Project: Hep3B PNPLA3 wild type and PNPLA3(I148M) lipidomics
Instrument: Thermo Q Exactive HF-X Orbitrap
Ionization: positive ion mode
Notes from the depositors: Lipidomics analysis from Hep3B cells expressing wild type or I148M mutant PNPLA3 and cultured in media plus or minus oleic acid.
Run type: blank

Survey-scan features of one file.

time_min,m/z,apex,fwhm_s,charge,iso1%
19.50,760.6711,3.6e5,18,-,-
19.52,1593.4289,2.7e5,5,-,-
19.52,1528.4198,2.5e5,6,-,-
19.52,214.3805,2.5e5,21,-,-
19.52,708.4942,2.3e5,73,-,-
19.53,931.9163,6.5e5,5,1,78
19.53,995.9207,4.9e5,5,1,70
19.55,968.9154,1.9e6,4,1,67
19.55,951.8845,1.4e6,5,1,68
19.55,745.6971,2.7e5,38,-,-
19.56,1646.4483,5.5e5,4,1,141
19.58,1250.1358,8.5e5,5,1,103
19.58,1230.1677,3.1e5,5,1,88
19.59,1267.1600,7.9e5,5,1,100
19.67,731.6617,2.2e5,32,-,-
19.70,795.7258,2.7e5,12,-,-
19.73,768.7070,5.6e5,5,1,47
19.76,1721.4672,6.6e5,4,1,113
19.76,1720.4652,3.8e5,4,-,-
19.77,794.7225,4.5e5,11,-,-
19.80,846.7544,2.3e5,19,-,-
19.82,1230.1665,5.4e5,5,1,82
19.83,1250.1358,2.1e6,5,1,102
19.83,1267.1623,1.8e6,5,1,91
19.83,1294.1729,4.2e5,5,1,87
19.85,820.7413,5.2e5,14,1,57
19.86,700.6344,3.2e5,11,-,-
19.86,903.7414,2.9e5,10,-,-
19.86,214.3837,2.5e5,25,-,-
19.88,898.7855,1.2e6,10,1,65
19.88,760.6726,3.7e5,6,-,-
19.88,782.7233,3.5e5,5,-,-
19.89,872.7695,8.0e5,6,1,54
19.91,809.7411,2.3e5,11,-,-
19.92,1795.4865,5.2e5,4,1,103
19.92,1794.4849,2.9e5,4,-,-
20.00,745.6971,2.5e5,44,-,-
20.01,782.7240,3.3e5,5,1,69
20.05,834.7560,2.3e5,13,-,-
20.07,808.7380,3.5e5,16,-,-
